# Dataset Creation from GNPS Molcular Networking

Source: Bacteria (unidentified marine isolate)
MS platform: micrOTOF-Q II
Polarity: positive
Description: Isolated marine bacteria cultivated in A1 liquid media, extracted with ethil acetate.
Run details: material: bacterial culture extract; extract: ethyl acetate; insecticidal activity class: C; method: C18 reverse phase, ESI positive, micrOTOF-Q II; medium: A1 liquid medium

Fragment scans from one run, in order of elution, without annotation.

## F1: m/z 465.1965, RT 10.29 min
strong (>30%): 379.159 378.154
medium (5-30%): 465.203 421.173 405.176
weak (<5%): 463.215 406.189 380.164 243.081

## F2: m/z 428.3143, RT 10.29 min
strong (>30%): 428.315
medium (5-30%): 98.093
weak (<5%): 426.288 426.181 412.292 410.301 130.059 99.095

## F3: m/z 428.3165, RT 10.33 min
strong (>30%): 428.315
medium (5-30%): 98.093
weak (<5%): 426.290

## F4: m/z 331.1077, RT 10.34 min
strong (>30%): 331.108
medium (5-30%): 158.057 130.063
weak (<5%): 276.061 270.050 259.136 258.107 257.102 256.094 159.065 142.066 117.057 110.061 105.032

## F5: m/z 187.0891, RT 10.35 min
strong (>30%): 132.047 120.042 119.045 118.051 117.055 115.051 104.046 103.050 91.050
medium (5-30%): 160.076 159.095 133.059 121.047 105.060

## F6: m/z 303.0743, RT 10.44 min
strong (>30%): 301.165 287.091 285.125 284.109 271.061 261.110 257.085 253.074 130.097 124.020 115.057 110.096 101.026 94.070

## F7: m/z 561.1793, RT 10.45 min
strong (>30%): 263.082
medium (5-30%): 264.084
weak (<5%): 319.144 281.091 265.088 245.075

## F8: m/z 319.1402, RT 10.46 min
strong (>30%): 319.143 158.061 130.065
medium (5-30%): 159.065 131.069
weak (<5%): 301.101 144.079 103.052

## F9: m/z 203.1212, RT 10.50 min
strong (>30%): 144.081 117.061 115.053
medium (5-30%): 145.082 143.073 142.063 128.052 118.064 116.057 91.050
weak (<5%): 155.062 127.053 103.051 89.033

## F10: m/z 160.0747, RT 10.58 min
strong (>30%): 144.079 118.063 117.064 115.057
medium (5-30%): 143.072 142.066 130.068 119.074 116.053 103.051 102.043 101.036 91.048 89.033

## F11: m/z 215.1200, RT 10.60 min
strong (>30%): 115.055
medium (5-30%): 142.065 116.053 105.033
weak (<5%): 170.055 141.059 140.046 138.055 130.061 121.076 107.059 91.051

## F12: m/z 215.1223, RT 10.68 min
strong (>30%): 121.073 115.053 107.050
medium (5-30%): 215.119 139.086 131.052 128.061 122.080 117.058 116.058 108.063 103.051 94.063 91.051

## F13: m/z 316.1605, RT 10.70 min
strong (>30%): 298.150 130.063 120.040
medium (5-30%): 300.155 299.153 288.171 276.170 273.082 270.165 132.051 131.064 118.063 117.030 103.052

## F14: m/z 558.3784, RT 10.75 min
strong (>30%): 558.376
medium (5-30%): 398.345 396.322 300.170 130.064 98.092
weak (<5%): 399.344 397.329 382.303 380.326 378.303 366.312 301.175 166.156

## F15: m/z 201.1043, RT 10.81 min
strong (>30%): 123.054 95.057
medium (5-30%): 115.053 103.052 91.046
weak (<5%): 144.076 131.074 127.054 117.056 114.039 113.029 107.078 96.057

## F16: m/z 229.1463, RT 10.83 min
strong (>30%): 140.048 133.069 130.059 125.090 123.090 118.057 116.058 115.957 115.042 114.109 112.038 105.032 104.051 103.051

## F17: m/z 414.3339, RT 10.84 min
strong (>30%): 414.336
medium (5-30%): 98.093
weak (<5%): 412.322 126.128

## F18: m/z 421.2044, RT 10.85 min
strong (>30%): 378.153
medium (5-30%): 421.200 379.157
weak (<5%): 419.187 403.242 402.242 130.062

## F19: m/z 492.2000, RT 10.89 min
strong (>30%): 492.203 474.190 338.139
medium (5-30%): 489.240 476.172 475.199 406.181 355.121 337.107 325.088 296.104 274.087 137.057 121.058

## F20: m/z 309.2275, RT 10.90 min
strong (>30%): 307.150 293.084 292.223 287.215 280.098 276.049 235.090 122.064 121.073 118.101 115.045 107.080 105.066 91.047

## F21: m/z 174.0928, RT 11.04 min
strong (>30%): 155.062 130.070 129.057 105.062 103.050 101.030 100.988 96.036 91.047
medium (5-30%): 128.050 127.041 113.026 104.053

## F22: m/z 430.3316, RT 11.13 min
strong (>30%): 430.329 428.313
medium (5-30%): 98.093
weak (<5%): 428.149 412.314 412.177 410.308 401.319 400.319 358.269 285.116 260.232 99.095

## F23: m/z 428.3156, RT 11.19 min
strong (>30%): 428.314
medium (5-30%): 98.094
weak (<5%): 426.294 414.300 413.293 412.290 411.300 410.305 401.327 400.321 396.310 369.264 357.260 130.059

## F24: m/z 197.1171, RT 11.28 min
strong (>30%): 197.115 113.073 111.038 107.049 104.047 103.048 97.021 95.082 91.053
medium (5-30%): 124.061 120.056 105.090 99.010 94.022

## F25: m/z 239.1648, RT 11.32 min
strong (>30%): 182.088 181.070 155.072 154.063 115.057 105.046
medium (5-30%): 134.082 133.080 129.060 128.050 122.089 121.062 112.064 104.052

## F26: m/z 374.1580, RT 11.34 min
strong (>30%): 372.250 372.156 357.164 345.153 265.094 118.058 117.031
medium (5-30%): 372.382 331.155 329.156 313.087 303.175 300.107 258.094

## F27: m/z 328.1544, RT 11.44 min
strong (>30%): 326.133 312.113 310.144 298.158 293.134 285.094 284.127 283.087 281.125 121.063 117.052
medium (5-30%): 311.174 309.162 160.085

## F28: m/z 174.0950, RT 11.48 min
strong (>30%): 131.078 130.076 129.075 128.052 118.063 105.042 104.047 103.051 102.039
medium (5-30%): 156.075 132.076 119.974 112.041 92.052

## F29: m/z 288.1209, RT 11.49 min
strong (>30%): 111.044
medium (5-30%): 286.124 271.089 270.116 257.112 256.094 254.115 117.062 112.042 105.066 103.051
weak (<5%): 169.104 136.067 132.049

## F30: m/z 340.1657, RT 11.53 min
strong (>30%): 338.126 324.060 323.168 321.120 303.203 145.063 131.071 130.057 120.044 118.076 117.047 108.076 103.053 91.043
